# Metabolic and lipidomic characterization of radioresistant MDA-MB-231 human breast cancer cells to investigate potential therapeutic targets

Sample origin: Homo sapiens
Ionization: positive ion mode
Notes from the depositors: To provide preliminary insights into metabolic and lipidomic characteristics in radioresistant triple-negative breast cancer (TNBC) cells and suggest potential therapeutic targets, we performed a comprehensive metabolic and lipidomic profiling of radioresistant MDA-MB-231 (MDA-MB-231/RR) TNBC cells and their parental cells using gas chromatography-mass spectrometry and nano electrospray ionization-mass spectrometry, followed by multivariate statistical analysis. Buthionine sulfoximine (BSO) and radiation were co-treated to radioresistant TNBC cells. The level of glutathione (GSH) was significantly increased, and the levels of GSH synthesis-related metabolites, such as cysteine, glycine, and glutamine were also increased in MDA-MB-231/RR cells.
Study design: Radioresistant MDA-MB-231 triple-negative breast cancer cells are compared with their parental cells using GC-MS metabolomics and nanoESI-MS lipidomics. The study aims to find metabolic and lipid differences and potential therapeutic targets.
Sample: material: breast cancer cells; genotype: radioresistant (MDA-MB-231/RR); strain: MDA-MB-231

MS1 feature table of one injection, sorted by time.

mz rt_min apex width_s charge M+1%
734.8 1.87 2.1e4 1 1 67
586.2 1.87 3.2e4 12 - -
1009.0 1.87 3.1e4 5 - -
579.5 1.87 3.0e4 4 - -
480.6 1.87 2.0e4 9 - -
1033.9 1.87 2.0e4 5 - -
1014.6 1.87 3.1e4 3 1 39
606.9 1.87 3.0e4 8 - -
577.2 1.87 3.6e4 5 - -
805.3 1.87 3.5e4 6 - -
613.0 1.87 3.1e4 5 - -
671.1 1.87 2.4e4 8 - -
622.8 1.87 2.2e4 4 - -
704.8 1.87 2.2e4 5 - -
808.5 1.87 2.1e4 1 - -
610.0 1.88 4.3e4 6 - -
626.9 1.88 3.4e4 8 - -
986.3 1.88 2.3e4 6 - -
830.8 1.88 2.2e4 2 - -
638.9 1.88 2.0e4 7 - -
746.4 1.88 3.1e4 4 - -
823.5 1.88 2.6e4 3 - -
812.1 1.88 2.5e4 13 - -
825.8 1.88 2.5e4 9 - -
776.2 1.88 2.4e4 13 - -
733.6 1.88 2.4e4 6 - -
732.9 1.88 2.4e4 0 - -
509.0 1.88 2.2e4 1 - -
894.6 1.88 2.0e4 2 - -
616.7 1.88 2.4e4 2 - -
504.5 1.88 2.3e4 1 - -
638.5 1.88 2.1e4 2 - -
804.8 1.88 3.7e4 6 - -
796.9 1.88 3.0e4 3 - -
624.0 1.88 2.6e4 7 - -
537.2 1.88 2.4e4 5 - -
780.0 1.88 2.2e4 2 - -
626.0 1.88 2.6e4 1 - -
564.2 1.88 2.5e4 6 - -
809.4 1.88 2.4e4 18 - -
